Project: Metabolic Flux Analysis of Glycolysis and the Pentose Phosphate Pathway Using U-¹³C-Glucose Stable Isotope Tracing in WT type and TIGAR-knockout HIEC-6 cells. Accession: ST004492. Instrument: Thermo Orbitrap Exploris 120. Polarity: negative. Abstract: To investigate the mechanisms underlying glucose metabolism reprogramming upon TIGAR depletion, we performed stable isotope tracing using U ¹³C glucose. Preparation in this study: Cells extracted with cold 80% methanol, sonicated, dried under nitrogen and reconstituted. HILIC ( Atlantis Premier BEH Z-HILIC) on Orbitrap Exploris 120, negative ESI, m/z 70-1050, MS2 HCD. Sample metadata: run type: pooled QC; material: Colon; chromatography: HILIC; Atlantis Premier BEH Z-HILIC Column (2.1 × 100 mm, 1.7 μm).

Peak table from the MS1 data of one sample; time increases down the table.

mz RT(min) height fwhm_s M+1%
241.0075 2.47 1.0e5 3 -
390.0966 2.47 9.1e4 4 -
186.0561 2.47 7.8e4 4 -
204.0799 2.47 6.7e4 4 -
241.1445 2.47 5.1e4 70 -
358.9724 2.47 5.0e4 4 -
336.9496 2.47 3.7e4 4 -
391.0946 2.47 3.6e4 3 -
383.1079 2.47 3.3e4 2 -
392.0920 2.47 3.1e4 4 -
272.9973 2.47 2.7e4 2 -
261.0411 2.48 2.4e5 4 14
288.0603 2.48 1.8e5 4 13
241.0384 2.48 9.9e4 5 14
232.0283 2.48 5.3e4 3 -
338.9461 2.48 4.0e4 3 -
259.0178 2.48 3.3e4 2 -
277.0153 2.48 3.3e4 3 -
178.0178 2.48 2.8e4 3 -
340.9440 2.48 2.8e4 2 -
195.9295 2.48 2.6e4 7 -
343.0000 2.48 2.3e4 4 -
319.0247 2.49 1.6e5 7 -
321.0193 2.49 6.0e4 7 30
323.0414 2.49 5.9e4 5 19
379.0448 2.49 5.2e4 5 -
361.0733 2.49 5.1e4 6 -
249.0554 2.49 3.3e4 7 -
223.0367 2.49 2.6e4 72 -
307.0670 2.50 1.2e5 5 15
388.0514 2.50 2.8e4 4 -
174.8288 2.51 9.4e4 14 -
192.8563 2.51 5.1e4 3 -
171.8853 2.51 3.6e4 2 -
176.8259 2.51 3.0e4 4 -
256.0593 2.54 1.5e5 3 8
267.1236 2.54 2.7e4 5 -
231.0235 2.54 2.5e4 2 -
283.0782 2.54 2.3e4 3 -
353.1022 2.55 1.3e5 2 12
339.1461 2.55 5.5e4 3 22
381.0321 2.55 4.8e4 3 21
160.0615 2.55 4.0e4 5 -
348.1540 2.55 2.3e4 3 -
198.0520 2.56 1.4e5 2 -
247.1200 2.56 9.6e4 2 -
152.0829 2.56 9.3e4 2 -
257.1043 2.56 8.3e4 2 -
172.9579 2.56 8.0e4 16 -
271.1199 2.56 7.7e4 2 -
399.1607 2.56 6.9e4 2 -
334.1157 2.56 6.5e4 2 -
222.1614 2.56 6.0e4 3 -
331.0717 2.56 5.9e4 2 -
261.0483 2.56 3.9e4 3 -
171.0332 2.56 3.9e4 2 -
252.9920 2.56 3.7e4 2 -
366.0975 2.56 3.6e4 2 -
166.0544 2.56 3.3e4 3 -
268.0760 2.56 3.2e4 2 -
201.1244 2.56 3.1e4 3 -
189.1145 2.56 2.9e4 2 -
220.0826 2.56 2.9e4 2 -
266.1510 2.56 2.7e4 3 -
191.1189 2.56 2.3e4 2 -
271.9403 2.56 7.6e4 9 -
269.0546 2.57 1.2e5 3 10
255.1100 2.57 3.7e4 3 -
296.0735 2.58 7.7e4 3 -
219.9775 2.58 2.7e4 9 -
357.0614 2.59 2.0e5 7 21
223.0204 2.59 5.1e4 10 -
304.9790 2.60 1.2e5 12 17
229.9298 2.60 5.5e4 9 -
299.0060 2.60 4.5e4 9 -
192.9591 2.60 3.5e4 8 -
393.9627 2.60 3.1e4 10 24
197.8521 2.61 6.7e4 6 -
190.8592 2.61 1.0e5 5 -
192.8562 2.61 7.1e4 6 -
195.8552 2.61 6.0e4 6 -
171.8853 2.61 5.6e4 5 -
211.9195 2.61 4.8e4 10 -
167.9393 2.61 4.1e4 9 -
316.9786 2.61 3.9e4 9 -
214.7831 2.61 3.6e4 5 -
243.8992 2.61 3.5e4 4 -
173.8312 2.61 2.5e4 12 -
211.9291 2.62 1.8e5 9 -
213.9262 2.62 6.1e4 8 -
187.8847 2.62 5.7e4 6 -
217.9605 2.62 5.5e4 17 -
288.8987 2.62 4.4e4 9 -
305.0230 2.62 4.3e4 10 -
199.8501 2.62 4.1e4 6 -
176.8259 2.62 3.9e4 12 -
189.8818 2.62 3.5e4 6 -
203.0231 2.62 3.3e4 17 -
217.8781 2.62 2.6e4 5 -
370.9227 2.62 2.4e4 11 -
210.9313 2.63 8.7e4 8 6
208.0614 2.63 4.3e4 8 -
216.7805 2.63 3.3e4 6 -
174.8287 2.64 1.3e5 12 -
364.0873 2.65 3.7e4 3 -
171.8342 2.65 2.8e4 6 -
170.9969 2.66 5.9e4 3 -
237.9165 2.66 3.6e4 11 -
239.9399 2.67 4.4e4 6 -
214.9653 2.67 3.5e4 3 -
301.1202 2.67 2.4e4 5 -
151.0612 2.68 1.1e5 3 -
236.9530 2.68 1.0e5 12 -
250.9864 2.68 8.0e4 4 -
373.9576 2.68 6.5e4 4 -
303.0454 2.68 6.3e4 4 -
177.0576 2.68 6.1e4 3 -
204.9713 2.68 4.3e4 6 -
312.0499 2.68 3.8e4 5 -
255.0348 2.68 3.6e4 3 -
241.9354 2.68 2.9e4 6 -
311.1153 2.68 2.3e4 2 -
237.0243 2.68 2.3e4 3 -
281.9106 2.69 2.4e5 3 6
264.9820 2.69 2.1e5 5 -
280.9084 2.69 2.0e5 3 -
306.0329 2.69 1.9e5 6 -
265.9797 2.69 1.7e5 5 -
335.0504 2.69 1.5e5 3 10
388.9911 2.69 1.4e5 3 -
282.9930 2.69 1.3e5 6 9
242.9348 2.69 1.2e5 4 -
287.9028 2.69 8.5e4 3 -
150.0394 2.69 8.4e4 4 -
395.0629 2.69 7.6e4 3 -
258.9486 2.69 7.4e4 5 -
192.9113 2.69 7.4e4 10 -
326.0007 2.69 7.1e4 5 -
289.0653 2.69 6.7e4 3 -
290.0554 2.69 6.6e4 5 16
236.1052 2.69 6.3e4 5 10
269.1393 2.69 6.0e4 4 14
353.0143 2.69 5.7e4 3 -
394.9845 2.69 4.4e4 2 -
181.9246 2.69 4.3e4 5 -
393.9817 2.69 4.1e4 3 -
159.9736 2.69 3.9e4 5 -
230.9664 2.69 3.8e4 3 -
245.9339 2.69 3.5e4 3 -
201.1245 2.69 3.3e4 3 -
185.9685 2.69 3.2e4 3 -
272.1252 2.69 3.1e4 3 -
322.8617 2.69 2.9e4 4 -
267.9770 2.69 2.9e4 5 -
247.9307 2.69 2.9e4 3 -
375.9544 2.69 2.7e4 3 -
260.9455 2.69 2.4e4 5 -
396.9816 2.69 2.4e4 2 -
326.9988 2.69 2.3e4 5 -
304.0129 2.70 2.1e5 3 13
324.0057 2.70 1.7e5 5 -
196.9033 2.70 7.4e4 7 -
316.8901 2.70 7.1e4 7 23
256.0592 2.70 3.9e4 5 -
330.9526 2.70 3.7e4 4 -
379.0850 2.70 3.2e4 3 -
246.0207 2.70 2.9e4 5 -
188.0362 2.70 2.7e4 5 -
311.9831 2.70 2.6e4 3 -
394.0528 2.70 2.6e4 6 -
287.9614 2.70 2.5e4 4 -
179.9348 2.70 2.4e4 7 -
192.9548 2.70 2.4e4 5 -
302.9558 2.70 6.3e4 6 -
317.1393 2.70 3.5e4 7 25
388.0360 2.70 3.4e4 6 -
187.1088 2.70 2.8e4 3 -
307.9881 2.70 2.8e4 6 -
195.9296 2.70 2.6e4 5 -
300.9590 2.71 1.6e5 6 -
238.9126 2.71 1.4e5 11 -
239.9127 2.71 3.4e4 10 -
177.9030 2.73 2.4e4 12 -
182.0129 2.74 7.1e4 5 -
288.8986 2.74 3.4e4 3 -
212.9273 2.74 2.9e4 3 -
299.0061 2.74 2.9e4 3 -
305.0233 2.74 2.8e4 3 -
210.9313 2.75 5.4e4 3 -
260.0573 2.76 1.5e5 3 7
294.9926 2.76 8.9e4 4 -
322.0769 2.76 7.7e4 3 16
244.0997 2.76 6.2e4 3 -
344.0248 2.76 5.7e4 3 -
287.9661 2.76 4.5e4 2 -
322.0883 2.76 2.6e4 3 -
243.1031 2.76 2.3e4 2 -
214.9459 2.77 1.3e5 6 -
300.1063 2.77 1.2e5 3 11
316.0341 2.77 1.1e5 3 13
293.9951 2.77 9.8e4 4 -
275.0205 2.77 9.0e4 3 -
310.9975 2.77 6.3e4 3 -
353.9670 2.77 6.2e4 2 -
235.0449 2.77 4.5e4 5 -
351.9700 2.77 4.3e4 3 -
355.9647 2.77 4.1e4 3 -
346.9743 2.77 4.0e4 3 -
281.0988 2.77 3.9e4 3 -
240.0854 2.77 3.7e4 4 -
276.0180 2.77 3.6e4 3 -
295.9901 2.77 3.5e4 4 -
213.9496 2.77 3.1e4 6 -
348.9711 2.77 2.5e4 3 -
225.0928 2.77 2.5e4 2 -
278.0589 2.77 2.5e4 3 -
312.9945 2.77 2.4e4 2 -
228.0003 2.77 2.4e4 3 -
303.0808 2.78 2.1e5 3 14
315.1245 2.78 1.3e5 2 -
270.9753 2.78 1.2e5 5 -
226.0892 2.78 1.1e5 3 -
276.0620 2.78 8.8e4 3 -
274.0230 2.78 8.3e4 4 -
346.0914 2.78 3.7e4 3 -
269.9792 2.78 3.5e4 4 -
386.0367 2.78 3.5e4 3 -
219.1010 2.78 3.0e4 3 -
365.0528 2.78 2.7e4 3 41
385.0245 2.78 2.7e4 3 -
202.0788 2.78 2.2e5 5 -
203.0870 2.78 1.5e5 5 -
300.0275 2.78 9.8e4 2 -
298.0295 2.78 9.3e4 3 -
199.9782 2.78 7.7e4 5 -
217.0345 2.78 7.0e4 4 -
242.0645 2.78 4.3e4 5 -
234.9556 2.78 4.0e4 5 -
397.9170 2.78 3.5e4 2 -
188.9480 2.78 2.5e4 9 -
194.9939 2.78 2.4e4 4 -
232.9601 2.79 9.8e4 5 -
163.8964 2.79 9.4e4 3 -
192.9980 2.79 7.1e4 6 -
204.0481 2.79 5.6e4 5 -
161.9732 2.79 5.6e4 9 -
326.0052 2.79 5.3e4 4 -
348.9843 2.79 5.1e4 4 29
389.0374 2.79 4.7e4 4 -
234.8086 2.79 4.0e4 3 -
288.0893 2.79 4.0e4 3 -
190.8137 2.79 3.6e4 2 -
291.0573 2.79 3.5e4 4 -
241.9734 2.79 3.4e4 5 -
172.0185 2.79 2.6e4 3 -
258.7328 2.80 2.4e5 3 -
277.0241 2.80 1.8e5 6 10
174.9546 2.80 1.7e5 5 5
233.9579 2.80 1.6e5 5 -
212.7857 2.80 1.5e5 4 -
218.7783 2.80 1.5e5 4 9
346.9891 2.80 1.4e5 5 -
189.0552 2.80 1.4e5 4 -
190.0720 2.80 1.3e5 3 -
307.0347 2.80 1.2e5 4 12
165.8944 2.80 1.0e5 3 -
256.7351 2.80 9.1e4 3 -
217.0117 2.80 8.1e4 4 -
209.7874 2.80 8.1e4 3 -
304.6803 2.80 7.8e4 2 -
306.6779 2.80 6.6e4 2 -
264.7260 2.80 6.0e4 3 -
207.7896 2.80 5.9e4 3 -
225.9575 2.80 5.5e4 5 -
208.9375 2.80 5.4e4 8 -
236.8065 2.80 5.4e4 3 -
302.6823 2.80 5.3e4 2 -
179.8442 2.80 4.9e4 3 -
181.8424 2.80 4.7e4 3 -
211.7845 2.80 4.6e4 3 -
192.9303 2.80 4.3e4 3 -
190.9323 2.80 3.9e4 3 -
241.8021 2.80 3.9e4 4 -
253.7370 2.80 3.8e4 2 -
255.7346 2.80 3.7e4 2 -
313.0515 2.80 3.6e4 4 -
174.9622 2.80 3.4e4 6 -
156.9520 2.80 3.3e4 5 -
182.8248 2.80 2.5e4 2 -
227.8661 2.80 2.3e4 3 -
347.9869 2.81 1.3e5 5 -
160.9754 2.81 8.6e4 8 -
368.9709 2.81 4.2e4 11 -
162.9708 2.81 3.7e4 8 -
261.0466 2.81 3.3e4 5 -
188.8158 2.81 2.8e4 3 -
175.9525 2.81 2.8e4 5 -
209.9349 2.81 2.7e4 8 -
258.9530 2.81 2.7e4 5 -
225.8682 2.81 2.3e4 3 -
247.0135 2.82 1.8e5 10 9
180.9208 2.82 1.0e5 10 -
183.9157 2.82 7.3e4 10 -
207.9397 2.82 5.9e4 8 -
293.9321 2.82 2.9e4 14 -
395.0545 2.82 2.6e4 4 -
181.9187 2.82 1.8e5 10 -
171.0149 2.82 6.6e4 11 -
256.9576 2.82 6.1e4 7 -
182.9168 2.82 5.3e4 11 -
257.9554 2.82 5.0e4 8 -
267.0655 2.82 4.4e4 5 -
384.9459 2.82 2.4e4 6 -
359.0269 2.82 2.4e4 7 -
174.0019 2.83 1.6e5 10 -
351.9142 2.83 3.8e4 7 -
352.9117 2.83 2.9e4 8 -
169.9524 2.83 2.7e4 10 -
208.9583 2.83 2.5e4 10 -
171.0274 2.84 1.8e5 11 -
316.9787 2.84 4.9e4 16 -
339.9582 2.84 3.0e4 8 -
317.9765 2.85 8.5e4 17 -
172.9467 2.85 4.9e4 11 15
338.9605 2.85 4.7e4 6 -
204.0335 2.85 3.4e4 3 -
160.0437 2.85 3.0e4 4 -
222.9689 2.85 2.3e4 8 -
277.0735 2.86 2.4e5 6 11
382.9224 2.86 5.2e4 14 -
195.8551 2.86 3.9e4 12 -
363.9517 2.86 2.6e4 8 -
381.9248 2.87 5.8e4 14 -
276.0772 2.87 5.7e4 7 -
369.9688 2.87 4.8e4 11 -
380.9269 2.87 2.9e4 11 -
286.9681 2.87 5.0e4 9 -
201.0574 2.88 4.5e4 3 -
269.0878 2.88 3.3e4 6 -
205.0525 2.89 2.4e4 6 -
179.0561 2.90 2.3e5 7 9
215.0328 2.90 2.2e5 6 -
367.1050 2.90 9.8e4 5 16
217.0294 2.90 8.2e4 6 10
287.9660 2.90 6.5e4 9 -
242.9600 2.90 5.3e4 6 16
197.8521 2.90 5.2e4 11 -
366.1088 2.90 2.9e4 5 -
278.9812 2.91 1.5e5 6 12
283.0294 2.91 4.7e4 9 -
261.9785 2.91 2.5e4 5 -
176.8260 2.93 3.1e4 14 -
299.0060 2.94 4.7e4 8 -
219.9774 2.94 2.3e4 10 -
174.8287 2.97 1.0e5 16 -
210.9313 2.97 8.2e4 7 -
271.9405 2.97 4.3e4 9 -
212.9273 2.97 4.3e4 7 -
393.9625 2.97 4.0e4 12 -
288.8988 2.97 3.6e4 7 -
225.1133 2.99 2.8e4 4 -
161.9356 3.00 5.8e4 30 19
267.0655 3.00 5.3e4 6 -
235.0392 3.00 4.6e4 3 -
264.0175 3.01 4.2e4 4 -
173.0819 3.01 3.8e4 2 -
258.9216 3.01 2.5e4 7 -
258.1460 3.01 2.5e4 4 -
262.0231 3.02 1.1e5 5 -
380.0997 3.02 8.7e4 4 15
228.0853 3.02 7.3e4 5 -
258.0833 3.02 7.1e4 5 18
317.1393 3.02 4.1e4 9 20
253.9330 3.02 4.0e4 4 -
276.0160 3.02 3.9e4 5 -
356.0639 3.02 3.7e4 5 -
287.9943 3.02 3.6e4 6 -
209.9639 3.02 3.5e4 8 -
240.8707 3.02 2.4e4 11 -
349.0913 3.02 2.4e5 4 -
274.0609 3.02 2.3e5 5 11
292.0336 3.02 2.1e5 7 -
328.0417 3.02 1.7e5 4 9
271.9615 3.02 1.7e5 5 -
263.0207 3.02 1.5e5 5 6
201.0492 3.02 1.3e5 5 7
291.0657 3.02 1.3e5 4 12
325.0470 3.02 1.1e5 5 -
251.0706 3.02 1.1e5 2 -
308.0787 3.02 8.9e4 4 -
160.0615 3.02 8.9e4 3 -
248.9366 3.02 7.9e4 5 -
353.0635 3.02 7.7e4 3 -
207.9681 3.02 7.3e4 7 -
249.9386 3.02 6.7e4 4 -
251.9355 3.02 6.6e4 4 -
327.0442 3.02 6.4e4 5 -
300.0392 3.02 4.1e4 3 -
331.1187 3.02 4.1e4 4 -
271.1065 3.02 3.7e4 4 -
